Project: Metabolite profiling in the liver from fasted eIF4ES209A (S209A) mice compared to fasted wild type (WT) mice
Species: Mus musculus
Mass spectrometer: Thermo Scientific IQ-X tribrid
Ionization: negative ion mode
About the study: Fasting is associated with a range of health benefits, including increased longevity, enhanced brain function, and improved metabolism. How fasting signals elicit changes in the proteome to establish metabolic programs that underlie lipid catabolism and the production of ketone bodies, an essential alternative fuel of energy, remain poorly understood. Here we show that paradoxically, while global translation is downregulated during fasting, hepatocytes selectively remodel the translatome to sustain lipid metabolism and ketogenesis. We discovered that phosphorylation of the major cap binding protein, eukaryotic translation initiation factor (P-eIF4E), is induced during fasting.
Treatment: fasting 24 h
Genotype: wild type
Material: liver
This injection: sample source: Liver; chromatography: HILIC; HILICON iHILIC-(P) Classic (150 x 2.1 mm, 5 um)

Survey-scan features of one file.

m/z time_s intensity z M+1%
371.538 606 7.8e4 2 27
246.062 606 7.3e4 1 10
744.084 606 7.2e4 1 29
228.051 606 3.6e4 - -
639.139 606 2.5e4 - -
319.066 606 2.0e4 2 52
638.031 606 1.5e4 - -
386.095 608 1.3e5 2 31
339.076 608 5.9e4 1 13
231.992 608 5.5e4 - -
786.198 608 1.6e4 - -
217.072 610 7.4e4 1 9
167.504 610 2.6e4 - -
922.186 610 2.3e4 2 80
841.160 610 2.0e4 2 68
565.048 610 1.6e4 - -
336.016 611 1.9e5 1 7
98.025 611 1.1e5 - -
80.965 611 1.1e5 - -
546.073 611 1.0e5 2 44
267.039 611 1.0e5 2 19
267.289 611 4.9e4 - -
254.698 611 4.8e4 - -
554.060 611 3.0e4 - -
133.770 611 1.9e4 - -
366.027 611 1.9e4 - -
133.774 611 1.5e4 - -
130.999 611 1.5e4 - -
539.078 611 1.5e4 2 42
857.242 611 1.4e4 - -
93.019 611 1.3e4 - -
87.009 613 2.0e5 1 3
217.016 613 1.2e5 1 8
275.017 613 1.1e5 1 7
273.002 613 7.9e4 1 11
216.020 613 3.4e4 - -
354.061 613 3.0e4 - -
231.000 613 2.9e4 - -
294.994 613 2.6e4 - -
174.012 613 2.3e4 - -
